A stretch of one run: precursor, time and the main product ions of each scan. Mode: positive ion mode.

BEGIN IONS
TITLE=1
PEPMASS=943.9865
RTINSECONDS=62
436.3749 91
709.7143 89
735.1937 91
769.9716 83
790.6425 86
805.7263 108
815.7191 75
872.6862 103
914.8409 74
943.9929 999
END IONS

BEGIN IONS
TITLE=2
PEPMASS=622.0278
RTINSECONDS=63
285.9222 138
313.1016 99
314.9030 180
333.9038 89
349.8224 95
457.9875 131
522.8221 122
558.0270 103
584.7916 90
622.0247 999
END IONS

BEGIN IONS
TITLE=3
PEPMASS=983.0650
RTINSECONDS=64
304.2437 119
348.8558 115
603.8719 86
611.0375 116
629.8553 107
773.9457 145
868.2836 119
922.0084 999
923.0176 373
924.5169 99
END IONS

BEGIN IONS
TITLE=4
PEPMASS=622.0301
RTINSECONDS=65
186.9667 61
287.0446 81
368.9612 54
393.9721 66
411.9823 54
413.3474 52
477.9960 49
539.9965 106
540.9930 55
622.0278 999
END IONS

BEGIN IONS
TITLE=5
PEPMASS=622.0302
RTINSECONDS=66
309.2088 46
330.1402 47
346.0006 78
348.9005 74
362.9466 110
365.2321 61
393.9910 44
473.1599 53
540.0046 160
622.0274 999
END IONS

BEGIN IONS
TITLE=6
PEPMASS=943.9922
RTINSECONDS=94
460.7464 81
637.1465 88
650.9623 95
653.9020 132
678.9744 106
682.9433 70
720.6516 59
744.8865 81
901.9688 67
943.9899 999
END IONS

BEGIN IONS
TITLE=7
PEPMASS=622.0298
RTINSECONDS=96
319.9083 99
364.8402 62
378.9980 64
385.1723 65
406.9162 72
409.8722 69
476.6729 64
540.0013 115
540.9994 114
622.0272 999
END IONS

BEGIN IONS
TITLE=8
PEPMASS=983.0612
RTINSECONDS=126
394.7270 168
480.8987 212
483.8831 185
506.9731 177
768.9536 175
852.6943 168
922.0091 999
922.2208 206
923.0241 311
939.9485 166
END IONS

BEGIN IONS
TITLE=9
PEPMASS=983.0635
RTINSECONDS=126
187.0589 107
315.1602 95
667.9172 428
697.8021 130
713.4324 134
728.8427 114
781.8023 105
857.1104 122
922.0098 999
922.9959 242
END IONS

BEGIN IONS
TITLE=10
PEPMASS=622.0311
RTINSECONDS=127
289.9406 59
388.9669 85
446.0936 54
446.4639 56
456.0086 55
477.9883 102
539.9969 116
558.0185 55
581.0282 59
622.0247 999
END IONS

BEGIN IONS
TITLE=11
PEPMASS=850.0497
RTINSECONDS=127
394.9732 139
456.9091 151
616.9181 129
691.1063 153
745.2516 147
792.8837 139
808.0026 999
809.0150 351
809.9836 266
841.0778 141
END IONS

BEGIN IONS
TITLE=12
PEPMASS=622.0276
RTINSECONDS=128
231.0570 76
317.1983 83
341.4117 97
368.9840 108
456.9647 86
457.0738 81
477.9836 124
539.9993 192
559.0323 118
622.0316 999
END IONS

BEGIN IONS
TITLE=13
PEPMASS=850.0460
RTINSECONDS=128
424.8576 115
569.1002 85
594.8015 95
649.9927 113
675.9781 142
688.4754 103
796.0952 118
807.9968 999
808.9988 314
850.0464 92
END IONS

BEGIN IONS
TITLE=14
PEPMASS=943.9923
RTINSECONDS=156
397.9278 74
553.1036 125
629.0062 119
645.7919 76
671.7167 94
705.8774 74
736.7912 74
825.0681 80
891.3022 100
943.9980 999
END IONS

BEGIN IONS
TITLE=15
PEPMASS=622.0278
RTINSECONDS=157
365.2861 89
439.8300 72
462.8321 77
467.0266 71
468.5471 97
475.9894 86
477.9858 89
481.0170 104
540.0145 220
622.0322 999
END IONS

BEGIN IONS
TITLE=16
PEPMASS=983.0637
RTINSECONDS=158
324.1499 115
621.0583 135
737.7700 110
744.8093 155
762.2526 122
782.1182 128
790.9020 132
922.0118 999
923.0111 421
980.0052 103
END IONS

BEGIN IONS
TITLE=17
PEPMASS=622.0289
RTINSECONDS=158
313.9763 112
315.1938 136
341.0158 101
378.4402 106
400.0297 94
456.0066 116
540.0152 328
541.0087 142
600.9435 125
622.0314 999
END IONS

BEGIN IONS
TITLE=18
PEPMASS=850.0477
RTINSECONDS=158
366.1581 133
516.1783 116
540.4353 94
576.7952 87
624.8098 93
638.9451 88
675.9753 116
792.6993 89
807.9962 999
809.0058 475
END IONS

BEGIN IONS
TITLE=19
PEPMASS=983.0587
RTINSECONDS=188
341.0021 84
417.5035 76
449.4744 85
454.9239 72
611.9494 102
628.7507 99
780.8290 78
790.7224 95
922.0010 999
923.0155 151
END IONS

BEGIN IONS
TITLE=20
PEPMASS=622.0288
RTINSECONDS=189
341.1386 75
395.0544 91
415.9626 101
432.9574 78
442.0287 95
452.5288 101
512.7460 80
539.9947 150
558.0201 89
622.0281 999
END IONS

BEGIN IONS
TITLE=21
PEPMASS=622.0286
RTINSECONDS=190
224.9187 99
271.1180 108
337.9956 127
353.1525 97
395.9364 102
424.4735 102
477.9960 137
504.8535 140
540.0070 296
622.0294 999
END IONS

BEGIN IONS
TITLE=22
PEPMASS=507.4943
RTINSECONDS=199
190.0450 424
270.9610 473
282.1319 473
292.9441 674
332.9640 416
333.9505 450
390.0573 428
395.4851 681
404.2061 420
454.9337 999
END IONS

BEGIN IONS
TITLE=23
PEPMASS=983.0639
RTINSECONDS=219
428.0970 99
540.9772 69
677.8126 101
686.9820 92
776.7621 97
799.7504 104
878.8770 76
922.0082 999
923.0410 157
944.0433 86
END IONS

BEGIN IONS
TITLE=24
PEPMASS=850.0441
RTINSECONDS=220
315.1538 79
391.9906 74
453.5214 104
466.8579 82
471.9309 75
513.0162 73
571.1249 85
590.8800 96
808.0026 999
809.0080 209
END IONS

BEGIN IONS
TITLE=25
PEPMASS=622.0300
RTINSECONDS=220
244.9386 82
268.9219 84
277.9876 103
365.1568 87
422.7896 89
458.0148 100
478.0145 90
540.0032 205
558.0108 155
622.0279 999
END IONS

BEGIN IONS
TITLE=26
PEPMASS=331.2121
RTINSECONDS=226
199.9159 106
218.9806 81
233.1268 86
252.9428 120
260.9258 80
276.8885 63
293.9080 124
295.1996 62
313.1972 83
331.2098 999
END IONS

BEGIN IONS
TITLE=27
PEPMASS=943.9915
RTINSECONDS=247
366.0871 94
393.9154 74
395.4836 78
422.8729 84
429.9792 80
453.5051 107
696.3804 77
742.7655 75
754.8347 100
943.9927 999
END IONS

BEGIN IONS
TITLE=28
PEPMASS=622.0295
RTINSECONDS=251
344.9106 83
378.9253 78
405.1039 88
412.8296 81
424.8977 81
445.7537 78
471.0656 90
483.3331 79
540.0016 175
622.0327 999
END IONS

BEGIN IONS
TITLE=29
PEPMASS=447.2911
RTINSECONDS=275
227.9682 136
231.1615 179
237.0828 154
300.1684 164
328.1438 127
332.9475 154
337.1997 142
359.2437 129
382.9612 146
447.2944 999
END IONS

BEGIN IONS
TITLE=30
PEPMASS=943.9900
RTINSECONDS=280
267.1663 198
371.0679 170
402.9565 134
451.5509 176
560.1703 158
575.7715 192
875.0253 168
884.7952 150
885.0977 138
943.9893 999
END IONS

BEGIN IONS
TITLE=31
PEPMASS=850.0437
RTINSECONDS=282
213.8186 175
259.0971 177
440.0893 188
485.0176 185
524.9219 181
554.8779 179
602.7176 166
808.0038 999
808.1586 185
809.0043 177
END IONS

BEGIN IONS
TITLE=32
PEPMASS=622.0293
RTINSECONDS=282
239.0902 80
398.1537 121
402.4814 71
415.9704 110
432.8038 70
456.8495 70
525.1707 83
540.0046 243
602.7386 82
622.0306 999
END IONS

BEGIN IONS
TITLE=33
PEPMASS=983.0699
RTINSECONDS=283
298.1570 100
307.2137 93
311.1761 97
614.8481 112
864.4192 122
879.5366 99
894.0579 84
922.0099 999
923.0068 151
923.0662 99
END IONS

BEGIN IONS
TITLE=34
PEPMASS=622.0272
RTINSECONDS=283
179.0128 105
229.0516 101
395.0389 178
399.9763 98
434.0452 96
494.0062 93
540.0095 270
542.8270 98
620.5014 116
622.0311 999
END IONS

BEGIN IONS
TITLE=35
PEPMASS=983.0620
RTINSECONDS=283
201.0213 220
221.2269 181
255.1520 155
371.0826 167
392.0178 147
543.2404 157
666.6381 165
736.6323 175
922.0125 999
922.9758 268
END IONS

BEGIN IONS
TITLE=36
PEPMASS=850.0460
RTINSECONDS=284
112.8547 173
206.9448 177
211.9670 142
450.8987 152
488.8153 186
559.4084 169
726.7943 211
807.9966 999
808.9967 200
809.9951 219
END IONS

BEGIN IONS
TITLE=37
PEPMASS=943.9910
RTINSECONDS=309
273.9893 101
405.9147 98
520.9835 105
530.9445 99
531.2142 98
611.0682 114
616.9645 122
654.5062 124
751.1248 95
943.9958 999
END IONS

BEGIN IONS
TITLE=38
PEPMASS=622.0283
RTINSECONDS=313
311.0045 129
329.9742 153
456.0011 194
470.1682 128
475.1104 122
476.4803 200
510.0051 133
540.0135 170
561.0375 123
622.0322 999
END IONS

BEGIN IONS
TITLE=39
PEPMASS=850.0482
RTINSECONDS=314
365.1564 119
382.8644 94
553.7967 115
575.4951 204
635.0796 96
694.7397 94
697.5611 122
729.7358 123
740.2742 123
808.0074 999
END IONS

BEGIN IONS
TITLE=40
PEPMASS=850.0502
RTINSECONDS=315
286.9436 114
396.1914 103
575.5229 151
634.9474 132
653.7863 99
654.8063 106
744.3768 98
785.1061 148
808.0031 999
809.0328 181
END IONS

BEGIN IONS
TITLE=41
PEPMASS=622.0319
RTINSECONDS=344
258.9602 123
331.9981 96
400.9564 101
421.0898 99
451.9932 96
455.9909 130
540.0195 282
558.0156 225
595.3262 129
622.0282 999
END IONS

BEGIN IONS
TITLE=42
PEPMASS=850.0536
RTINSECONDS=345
209.1242 122
319.9730 125
364.9807 138
575.5135 122
580.7522 193
607.9498 153
681.8683 111
772.8737 148
807.9983 999
808.9962 235
END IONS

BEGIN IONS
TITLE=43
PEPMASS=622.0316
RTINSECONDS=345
287.9493 137
305.2377 129
323.2715 192
351.0046 127
418.9586 141
423.9840 175
526.9998 140
540.0057 308
558.0002 191
622.0305 999
END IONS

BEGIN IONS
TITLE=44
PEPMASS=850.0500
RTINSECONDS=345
378.7779 136
393.1728 150
462.8190 145
490.9046 177
542.7042 135
553.0957 151
575.5037 141
617.1322 135
807.9996 999
809.0129 141
END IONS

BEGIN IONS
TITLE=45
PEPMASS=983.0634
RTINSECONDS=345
454.6602 99
467.4975 131
496.7852 93
510.9545 113
518.2429 90
701.4349 91
849.7065 90
922.0036 999
923.0058 94
923.0490 169
END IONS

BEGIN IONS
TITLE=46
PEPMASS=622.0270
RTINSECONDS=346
280.9394 184
285.9089 158
356.2234 198
368.9686 252
383.9048 169
423.8386 184
477.9731 150
518.2755 148
540.0054 369
622.0303 999
END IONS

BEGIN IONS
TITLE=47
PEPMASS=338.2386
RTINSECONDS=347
240.0620 345
253.1464 294
256.2610 933
266.9227 228
268.9372 416
296.2900 284
298.1842 320
321.2063 533
336.2452 279
338.2343 999
END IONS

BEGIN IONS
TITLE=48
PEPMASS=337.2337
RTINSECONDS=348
218.8671 128
219.1535 102
226.1407 89
235.1568 140
237.0570 176
256.2589 271
257.2583 116
274.8961 109
299.1854 112
337.2378 999
END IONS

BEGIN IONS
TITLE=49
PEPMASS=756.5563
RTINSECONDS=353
184.0689 488
315.1456 191
447.9044 191
514.0276 161
543.6934 174
556.0090 212
575.5007 999
575.7997 170
625.1245 150
715.1553 165
END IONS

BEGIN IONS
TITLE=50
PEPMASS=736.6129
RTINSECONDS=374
290.0300 153
299.2582 150
461.0897 174
474.3705 248
475.3795 259
478.1779 157
498.3687 164
498.8330 169
734.5815 193
736.6065 999
END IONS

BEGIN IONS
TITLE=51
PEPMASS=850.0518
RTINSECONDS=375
251.1181 140
263.2354 116
299.9333 110
456.9433 115
471.1559 149
575.4897 125
670.5479 162
789.0709 116
807.9957 999
809.0018 280
END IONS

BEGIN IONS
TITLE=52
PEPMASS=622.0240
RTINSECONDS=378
337.2675 609
393.9841 829
435.9821 542
457.0669 999
490.1050 737
502.3275 643
510.1437 660
538.1298 660
547.0969 703
558.0066 609
END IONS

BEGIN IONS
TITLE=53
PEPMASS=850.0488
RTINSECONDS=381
256.9631 135
371.2207 167
526.8026 118
575.4952 291
584.3392 119
593.7822 185
607.9319 185
620.2203 139
808.0020 999
808.9991 179
END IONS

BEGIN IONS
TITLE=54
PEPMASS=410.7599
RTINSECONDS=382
203.1813 193
220.9135 126
317.0799 112
319.1922 597
335.1770 102
337.2030 999
352.3429 131
355.2101 446
356.2169 219
357.2391 125
END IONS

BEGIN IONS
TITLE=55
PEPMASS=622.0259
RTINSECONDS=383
221.9604 122
289.0017 134
359.0282 112
426.1889 109
457.9857 178
539.9980 201
540.9911 143
559.0104 112
579.1462 156
622.0285 999
END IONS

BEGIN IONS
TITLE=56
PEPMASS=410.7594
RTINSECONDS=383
196.9759 159
241.1309 129
319.1956 437
337.2015 999
338.2038 124
354.3006 96
355.2198 161
355.2583 100
365.2099 102
396.3142 138
END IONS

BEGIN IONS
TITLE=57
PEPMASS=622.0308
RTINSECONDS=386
237.9667 135
330.0518 126
331.9541 111
367.9342 111
468.0122 143
477.9950 123
511.5517 95
540.0156 122
603.1271 100
622.0351 999
END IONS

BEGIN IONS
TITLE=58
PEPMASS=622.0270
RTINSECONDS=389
255.0006 130
291.9273 130
300.9191 155
311.1952 175
393.9669 126
456.0058 197
505.8382 189
540.2416 189
560.0094 126
622.0287 999
END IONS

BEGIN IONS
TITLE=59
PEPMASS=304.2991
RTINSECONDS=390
173.0058 126
194.0781 105
212.2356 965
212.9364 131
213.2406 100
215.1846 108
249.1201 108
260.2563 78
271.2050 126
304.3020 999
END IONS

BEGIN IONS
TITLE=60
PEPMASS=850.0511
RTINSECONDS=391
299.2568 143
481.7086 125
514.2928 124
575.5134 143
577.5219 117
600.3831 128
744.8160 137
808.0042 999
809.0050 378
837.0063 142
END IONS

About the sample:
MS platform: maXis
Run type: blank
Method: C18 reversed phase, ESI, maXis Q-TOF
Study: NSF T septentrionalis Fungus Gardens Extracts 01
